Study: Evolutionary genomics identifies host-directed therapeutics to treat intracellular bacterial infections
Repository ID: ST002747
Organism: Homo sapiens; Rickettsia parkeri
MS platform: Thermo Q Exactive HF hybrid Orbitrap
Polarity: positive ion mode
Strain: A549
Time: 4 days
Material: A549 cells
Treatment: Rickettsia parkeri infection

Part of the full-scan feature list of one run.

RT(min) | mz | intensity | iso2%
4.67 | 843.5936 | 1.7e6 | -
4.67 | 725.0215 | 1.1e6 | -
4.68 | 750.5364 | 1.7e6 | -
4.68 | 818.6462 | 1.6e6 | -
4.68 | 1566.0651 | 1.3e6 | -
4.69 | 1468.0364 | 7.7e6 | 49
4.69 | 818.5705 | 2.8e6 | -
4.69 | 730.6581 | 2.0e6 | -
4.69 | 756.9272 | 1.6e6 | -
4.69 | 766.5599 | 1.1e7 | -
4.69 | 852.5593 | 9.3e6 | -
4.69 | 1536.0997 | 8.9e6 | -
4.69 | 836.5398 | 1.7e6 | -
4.69 | 854.5659 | 1.7e6 | -
4.69 | 762.5995 | 1.4e6 | -
4.70 | 749.5333 | 3.9e6 | -
4.70 | 788.5264 | 3.1e6 | -
4.70 | 1494.0620 | 3.1e6 | 50
4.70 | 1592.0801 | 2.1e6 | -
4.70 | 1499.0888 | 1.8e6 | -
4.71 | 1437.0728 | 1.2e6 | -
4.72 | 928.5909 | 4.5e6 | -
4.72 | 720.4955 | 1.6e6 | -
4.72 | 748.5486 | 1.6e6 | -
4.72 | 790.5733 | 7.0e6 | -
4.72 | 1562.1152 | 5.8e6 | -
4.72 | 702.5425 | 2.8e6 | -
4.72 | 845.5536 | 1.9e6 | -
4.72 | 891.5801 | 1.9e6 | -
4.72 | 712.5271 | 1.7e6 | -
4.72 | 881.5842 | 1.0e6 | -
4.72 | 857.6734 | 1.0e6 | -
4.73 | 547.4721 | 1.8e6 | -
4.73 | 843.6585 | 1.6e6 | -
4.74 | 778.5354 | 5.4e6 | -
4.74 | 814.6074 | 2.6e6 | -
4.74 | 392.2275 | 1.4e6 | -
4.74 | 833.5888 | 8.3e6 | -
4.74 | 748.5124 | 6.0e6 | -
4.74 | 301.7960 | 4.2e6 | -
4.74 | 1444.0391 | 3.4e6 | -
4.74 | 756.9236 | 2.7e6 | -
4.74 | 1524.1015 | 2.3e6 | -
4.74 | 777.5555 | 1.8e6 | -
4.74 | 728.5221 | 1.5e6 | -
4.74 | 778.5726 | 1.4e6 | -
4.74 | 814.5715 | 1.2e6 | -
4.74 | 1041.7054 | 1.2e6 | -
4.74 | 577.5185 | 9.8e5 | -
4.75 | 348.2013 | 1.3e6 | -
4.76 | 1531.0935 | 4.6e6 | -
4.76 | 691.5750 | 3.8e6 | -
4.76 | 1505.0762 | 3.1e6 | 52
4.76 | 888.5625 | 1.7e6 | -
4.76 | 1471.0878 | 1.2e6 | -
4.76 | 1589.1326 | 1.0e6 | -
4.77 | 1024.6772 | 9.5e6 | 23
4.77 | 834.5878 | 4.9e6 | -
4.77 | 871.5691 | 2.8e6 | -
4.77 | 728.5586 | 2.0e6 | -
4.77 | 679.5466 | 1.5e6 | -
4.77 | 774.5665 | 1.2e6 | -
4.77 | 627.5346 | 5.5e6 | -
4.77 | 662.5119 | 4.1e6 | -
4.77 | 888.5984 | 2.5e6 | -
4.77 | 1420.0715 | 2.1e6 | 45
4.77 | 1490.1016 | 1.3e6 | -
4.78 | 764.5586 | 7.2e6 | -
4.78 | 1533.1007 | 2.2e6 | -
4.78 | 1519.0944 | 1.9e6 | -
4.78 | 1521.0909 | 1.6e6 | -
4.78 | 883.6042 | 1.4e6 | -
4.78 | 1581.1040 | 1.0e6 | -
4.78 | 1544.0791 | 8.8e5 | -
4.79 | 676.5270 | 2.3e6 | -
4.79 | 916.5913 | 1.9e6 | -
4.79 | 1493.0765 | 1.7e6 | -
4.79 | 1496.0879 | 1.5e6 | -
4.79 | 1557.1086 | 1.3e6 | -
4.79 | 776.5873 | 1.2e6 | -
4.79 | 1500.1005 | 9.6e6 | 41
4.79 | 759.5910 | 6.8e6 | -
4.79 | 734.5704 | 2.8e6 | -
4.79 | 747.5171 | 2.0e6 | -
4.79 | 1470.0674 | 1.6e6 | -
4.79 | 1550.1158 | 1.6e6 | -
4.79 | 818.6600 | 1.4e6 | -
4.79 | 804.5512 | 1.4e6 | -
4.79 | 729.5616 | 1.1e6 | -
4.79 | 436.2542 | 8.0e5 | -
4.80 | 570.5472 | 5.7e6 | -
4.80 | 1463.0878 | 3.3e6 | -
4.80 | 774.5281 | 3.1e6 | -
4.80 | 1526.1149 | 2.9e6 | -
4.80 | 742.5651 | 2.8e6 | -
4.80 | 882.6002 | 2.6e6 | -
4.80 | 746.5137 | 2.5e6 | -
4.80 | 1437.0707 | 2.1e6 | -
4.80 | 1498.1039 | 2.1e6 | -
4.80 | 1408.0685 | 1.6e6 | -
4.81 | 1538.1110 | 8.2e6 | 48
4.81 | 1446.0894 | 3.7e6 | -
4.81 | 836.5440 | 1.1e6 | -
4.81 | 856.5852 | 4.9e6 | -
4.81 | 812.5427 | 4.5e6 | -
4.81 | 1472.1078 | 3.0e6 | -
4.82 | 1421.1069 | 1.1e7 | 34
4.82 | 725.5550 | 5.7e6 | -
4.82 | 1478.1103 | 2.3e6 | -
4.82 | 736.5849 | 1.9e6 | -
4.83 | 861.5494 | 8.9e6 | -
4.83 | 819.5935 | 2.7e6 | -
4.84 | 1485.1368 | 1.1e7 | -
4.84 | 1393.1129 | 6.6e6 | 39
4.84 | 1419.1231 | 3.7e6 | -
4.85 | 1564.1190 | 9.8e6 | 52
4.85 | 928.5918 | 6.3e6 | -
4.85 | 720.5160 | 1.9e6 | -
4.85 | 351.5297 | 1.8e6 | -
4.85 | 701.5934 | 1.6e6 | -
4.86 | 703.9070 | 7.9e6 | -
4.86 | 301.7944 | 7.4e6 | -
4.86 | 702.5026 | 5.7e6 | -
4.86 | 703.2755 | 3.4e6 | -
4.86 | 1468.1005 | 2.6e6 | -
4.86 | 708.8162 | 2.6e6 | -
4.86 | 1450.1280 | 2.4e6 | -
4.86 | 351.5404 | 1.2e6 | -
4.87 | 1486.1450 | 1.1e7 | -
4.87 | 685.5621 | 1.4e6 | -
4.87 | 1420.1286 | 3.0e6 | -
4.87 | 726.5602 | 2.6e6 | -
4.88 | 1509.1357 | 9.5e6 | 61
4.88 | 1590.1323 | 5.6e6 | 39
4.88 | 929.5947 | 3.5e6 | -
4.88 | 1467.0966 | 3.2e6 | -
4.89 | 1562.1139 | 3.4e6 | -
4.89 | 688.5278 | 9.7e6 | -
4.89 | 696.4970 | 3.7e6 | -
4.89 | 676.5273 | 2.6e6 | -
4.89 | 520.5092 | 2.1e6 | -
4.90 | 818.5897 | 4.9e6 | -
4.91 | 888.5671 | 7.7e6 | -
4.91 | 1470.0787 | 5.1e6 | -
4.91 | 780.5524 | 1.7e6 | -
4.92 | 707.5993 | 7.4e6 | -
4.92 | 705.4539 | 3.9e6 | -
4.92 | 1593.0943 | 3.7e6 | -
4.92 | 930.6048 | 3.1e6 | -
4.92 | 664.4914 | 2.7e6 | -
4.92 | 807.6600 | 2.6e6 | -
4.92 | 757.5154 | 2.2e6 | -
4.92 | 707.6127 | 8.1e6 | -
4.92 | 862.6245 | 3.2e6 | -
4.92 | 711.8135 | 2.0e6 | -
4.93 | 1543.0769 | 3.8e6 | -
4.93 | 720.5455 | 2.7e6 | -
4.93 | 707.2118 | 2.7e6 | -
4.94 | 728.5204 | 8.1e6 | -
4.94 | 706.1920 | 7.3e6 | -
4.94 | 706.8663 | 5.1e6 | -
4.94 | 1436.0700 | 3.0e6 | -
4.94 | 353.0105 | 2.7e6 | -
4.94 | 793.6408 | 1.9e6 | -
4.94 | 706.8836 | 7.3e6 | -
4.94 | 1472.1007 | 4.4e6 | -
4.94 | 1496.1013 | 4.3e6 | -
4.94 | 1420.0675 | 4.0e6 | -
4.95 | 1448.1052 | 1.0e7 | -
4.95 | 1477.1047 | 8.8e6 | -
4.95 | 764.5924 | 7.7e6 | -
4.95 | 1396.0724 | 6.5e6 | -
4.95 | 838.5530 | 3.7e6 | -
4.95 | 1446.0876 | 3.1e6 | -
4.95 | 1526.1175 | 2.5e6 | -
4.95 | 1444.1777 | 2.1e6 | -
4.96 | 728.5592 | 4.4e6 | -
4.96 | 369.3513 | 4.4e6 | -
4.96 | 717.5276 | 1.5e6 | -
4.96 | 722.5111 | 5.6e6 | -
4.96 | 820.5850 | 4.1e6 | -
4.96 | 776.5828 | 3.3e6 | -
4.96 | 1522.1219 | 3.0e6 | -
4.97 | 1564.1301 | 1.0e7 | -
4.97 | 1476.1015 | 9.5e6 | -
4.97 | 858.5984 | 4.4e6 | -
4.99 | 732.9096 | 9.8e6 | -
4.99 | 733.6187 | 8.9e6 | -
4.99 | 732.1765 | 7.0e6 | -
4.99 | 790.6085 | 6.2e6 | -
4.99 | 732.2182 | 5.9e6 | -
4.99 | 730.4490 | 2.1e6 | -
4.99 | 731.4109 | 5.3e6 | -
4.99 | 1502.1171 | 4.5e6 | -
5.00 | 733.6795 | 8.8e6 | -
5.00 | 366.0176 | 5.7e6 | -
5.00 | 732.8689 | 4.2e6 | -
5.00 | 366.0318 | 4.2e6 | -
5.00 | 366.2824 | 3.9e6 | -
5.00 | 731.4452 | 2.6e6 | -
5.01 | 1449.1080 | 7.7e6 | -
5.01 | 1474.1195 | 5.4e6 | -
5.01 | 366.2687 | 4.5e6 | -
5.01 | 733.2151 | 3.3e6 | -
5.01 | 754.5355 | 4.5e6 | -
5.01 | 738.1242 | 3.6e6 | -
5.02 | 1503.1209 | 3.4e6 | -
5.03 | 628.5384 | 9.5e6 | -
5.03 | 737.5663 | 2.4e6 | -
5.04 | 1525.1366 | 3.4e6 | -
5.04 | 794.5955 | 4.0e6 | -
5.05 | 863.5625 | 4.0e6 | -
5.05 | 604.5373 | 3.3e6 | -
5.06 | 704.5568 | 6.6e6 | -
5.06 | 930.6076 | 3.2e6 | -
5.06 | 715.5105 | 3.1e6 | -
5.06 | 577.5192 | 1.1e7 | -
5.07 | 780.5501 | 2.4e6 | -
5.08 | 714.5064 | 7.2e6 | -
5.08 | 1508.0980 | 3.3e6 | -
5.08 | 510.4885 | 3.2e6 | -
5.08 | 759.1829 | 2.1e6 | -
5.08 | 1481.0783 | 1.0e7 | 28
5.08 | 1480.0731 | 5.7e6 | -
5.08 | 1463.1500 | 5.6e6 | -
5.08 | 758.9594 | 4.3e6 | -
5.08 | 1570.1043 | 4.2e6 | 39
5.08 | 372.5226 | 2.0e6 | -
5.09 | 732.8997 | 6.5e6 | -
5.09 | 738.1566 | 2.4e6 | -
5.09 | 715.5483 | 2.0e6 | -
5.10 | 732.9277 | 6.7e6 | -
5.10 | 1437.1341 | 5.8e6 | 64
5.11 | 1544.0903 | 4.7e6 | -
5.11 | 732.4121 | 3.6e6 | -
5.11 | 372.7737 | 2.2e6 | -
5.11 | 366.0187 | 2.3e6 | -
5.11 | 366.2697 | 2.0e6 | -
5.12 | 1454.0546 | 8.0e6 | 60
5.12 | 1452.0995 | 4.2e6 | -
5.12 | 366.0305 | 2.1e6 | -
5.13 | 738.1239 | 4.3e6 | -
5.13 | 727.0470 | 3.6e6 | -
5.13 | 664.4912 | 3.4e6 | -
5.13 | 833.6766 | 2.9e6 | -
5.13 | 732.8685 | 2.9e6 | -
5.13 | 372.7853 | 2.0e6 | -
5.14 | 826.5602 | 4.0e6 | -
5.15 | 1472.0787 | 4.1e6 | -
5.15 | 682.5624 | 2.8e6 | -
5.16 | 1506.0870 | 3.1e6 | -
5.16 | 615.5345 | 2.9e6 | -
5.16 | 454.4618 | 2.2e6 | -
5.16 | 758.2428 | 3.3e6 | -
5.16 | 1423.0623 | 2.7e6 | -
5.16 | 707.5409 | 1.8e6 | -
5.16 | 537.5069 | 1.6e6 | -
5.17 | 780.5906 | 4.2e6 | -
5.17 | 764.4411 | 3.5e6 | -
5.17 | 752.7656 | 3.3e6 | -
5.17 | 859.6903 | 2.9e6 | -
5.18 | 1546.0997 | 9.9e6 | 80
5.18 | 1500.1291 | 5.9e6 | -
5.18 | 1507.0940 | 3.4e6 | -
5.18 | 379.0261 | 2.2e6 | -
5.18 | 518.4935 | 2.1e6 | -
5.18 | 301.7861 | 8.2e6 | -
5.18 | 1450.0864 | 7.6e6 | -
5.18 | 536.5038 | 4.5e6 | -
5.18 | 520.5086 | 3.1e6 | -
5.18 | 802.5588 | 2.3e6 | -
5.18 | 379.2773 | 2.2e6 | -
5.18 | 845.6744 | 2.1e6 | -
5.18 | 379.0383 | 2.0e6 | -
5.18 | 379.2896 | 1.8e6 | -
5.19 | 1572.1180 | 2.6e6 | -
5.19 | 1422.0633 | 2.5e6 | -
5.20 | 1450.1051 | 7.9e6 | -
5.20 | 759.7537 | 5.9e6 | -
5.20 | 1528.1371 | 4.0e6 | -
5.20 | 780.5508 | 3.9e6 | -
5.20 | 758.2361 | 2.3e6 | -
5.20 | 1534.1117 | 1.9e6 | -
5.21 | 710.5128 | 7.0e6 | -
5.21 | 724.5273 | 5.7e6 | -
5.21 | 549.4879 | 5.0e6 | -
5.21 | 1555.1560 | 2.8e6 | -
5.21 | 1483.1001 | 1.7e6 | -
5.21 | 858.6013 | 1.7e6 | -
5.22 | 1479.1285 | 5.9e6 | -
5.22 | 1473.0711 | 2.9e6 | -
5.22 | 1573.1233 | 2.5e6 | -
5.22 | 702.5430 | 1.9e6 | -
5.22 | 820.5821 | 1.6e6 | -
5.22 | 578.5221 | 1.4e6 | -
5.22 | 846.6015 | 1.3e6 | -
5.23 | 1430.0260 | 3.6e6 | -
5.23 | 754.5744 | 3.1e6 | -
5.23 | 918.6065 | 3.1e6 | -
5.23 | 1423.0821 | 2.4e6 | -
5.23 | 1529.0554 | 1.9e6 | -
5.23 | 599.5036 | 3.5e6 | -
5.23 | 842.6330 | 2.6e6 | -
5.24 | 798.5916 | 5.0e6 | -
5.24 | 1480.0362 | 3.1e6 | -
5.24 | 1460.0719 | 2.0e6 | -
5.25 | 1533.1074 | 2.7e6 | -
5.25 | 784.1711 | 2.6e6 | -
5.25 | 806.5676 | 2.2e6 | -
5.25 | 1436.0748 | 1.8e6 | -
5.25 | 1550.1520 | 1.0e7 | -
5.25 | 1576.1701 | 8.2e6 | 60
5.25 | 1456.0383 | 5.5e6 | 51
5.25 | 1432.0425 | 3.8e6 | -
5.25 | 1592.1624 | 2.2e6 | -
5.26 | 575.5038 | 6.0e6 | -
5.26 | 653.5507 | 2.6e6 | -
5.26 | 913.5803 | 2.0e6 | -
5.26 | 1580.1728 | 1.6e6 | -
5.26 | 744.5490 | 1.4e6 | -
5.27 | 1424.1030 | 2.3e6 | -
5.27 | 785.0043 | 1.5e6 | -
5.27 | 1508.1344 | 3.4e6 | -
5.27 | 1406.0254 | 2.6e6 | -
5.27 | 1506.0515 | 2.4e6 | -
5.27 | 758.1895 | 2.4e6 | -
5.27 | 757.5936 | 2.0e6 | -
5.27 | 758.9643 | 1.6e6 | -
5.27 | 783.3217 | 1.5e6 | -
5.28 | 882.5979 | 5.7e6 | -
5.28 | 1512.1790 | 5.2e6 | -
5.28 | 884.6168 | 1.5e6 | -
5.28 | 520.5085 | 1.5e6 | -
5.28 | 550.4912 | 1.3e6 | -
5.28 | 1483.0607 | 5.4e6 | -
5.28 | 1579.0809 | 2.7e6 | -
5.29 | 863.5652 | 8.4e6 | 20
5.29 | 1533.0748 | 3.9e6 | -
5.29 | 605.5416 | 1.5e6 | -
5.30 | 1511.1736 | 8.6e6 | -
5.30 | 1384.1147 | 5.1e6 | -
5.30 | 1445.1648 | 4.3e6 | -
5.30 | 792.5536 | 1.7e6 | -
5.30 | 692.2318 | 1.3e6 | -
5.31 | 1438.1229 | 1.0e7 | 31
5.31 | 1458.1214 | 7.0e6 | -
5.31 | 1537.1910 | 6.6e6 | -
5.31 | 1462.1233 | 6.4e6 | -
5.31 | 1513.1002 | 6.4e6 | -
5.31 | 625.5197 | 4.5e6 | -
5.31 | 1469.1568 | 3.4e6 | 49
5.31 | 1514.1468 | 3.0e6 | -
5.31 | 1453.1206 | 2.5e6 | -
5.31 | 736.5279 | 2.4e6 | -
5.31 | 1580.0812 | 2.2e6 | -
5.31 | 1551.1480 | 1.1e7 | -
5.31 | 1408.1140 | 7.6e6 | 52
5.31 | 731.6091 | 2.0e6 | -
5.31 | 1521.1851 | 1.9e6 | -
5.32 | 1532.0680 | 5.1e6 | -
5.32 | 1493.1322 | 5.0e6 | -
5.32 | 1499.1769 | 3.7e6 | -
5.32 | 1554.0652 | 1.7e6 | -
5.32 | 518.4937 | 1.4e6 | -
5.33 | 1534.1082 | 6.5e6 | -
5.33 | 1539.1546 | 2.8e6 | -
5.33 | 536.5040 | 2.4e6 | -
5.33 | 758.1777 | 1.7e6 | -
5.33 | 730.5394 | 1.3e6 | -
5.34 | 1506.0837 | 8.4e6 | 86
5.34 | 1514.0576 | 6.8e6 | -
5.34 | 838.5592 | 6.4e6 | -
5.34 | 934.6306 | 2.1e6 | -
5.35 | 1494.0866 | 6.3e6 | -
5.35 | 777.5478 | 5.4e6 | -
5.35 | 1465.1449 | 6.4e6 | -
5.35 | 793.6375 | 1.5e6 | -
5.35 | 804.5882 | 1.4e6 | -
5.36 | 1532.1018 | 9.4e6 | -
5.36 | 1464.0394 | 9.3e6 | -
5.36 | 1496.0415 | 7.1e6 | 46
5.36 | 1563.0788 | 2.3e6 | -
5.37 | 1446.0293 | 4.1e6 | 58
5.37 | 1559.1286 | 3.8e6 | -
5.37 | 784.6704 | 3.6e6 | -
5.37 | 607.5084 | 3.1e6 | -
5.37 | 1415.0386 | 3.1e6 | -
5.37 | 1456.0714 | 2.9e6 | -
5.37 | 1521.1082 | 2.6e6 | -
5.37 | 520.5091 | 2.3e6 | -
5.37 | 557.4927 | 1.4e6 | -
5.37 | 1466.0862 | 9.7e6 | 59
5.37 | 1510.1586 | 7.5e6 | -
5.37 | 1557.1693 | 5.9e6 | -
5.37 | 1416.0809 | 4.9e6 | 39
5.37 | 1508.1178 | 4.8e6 | -
5.37 | 1471.0896 | 2.0e6 | -
5.37 | 1444.0710 | 1.9e6 | -
5.38 | 784.1833 | 1.7e6 | -
5.39 | 1489.1410 | 5.8e6 | -
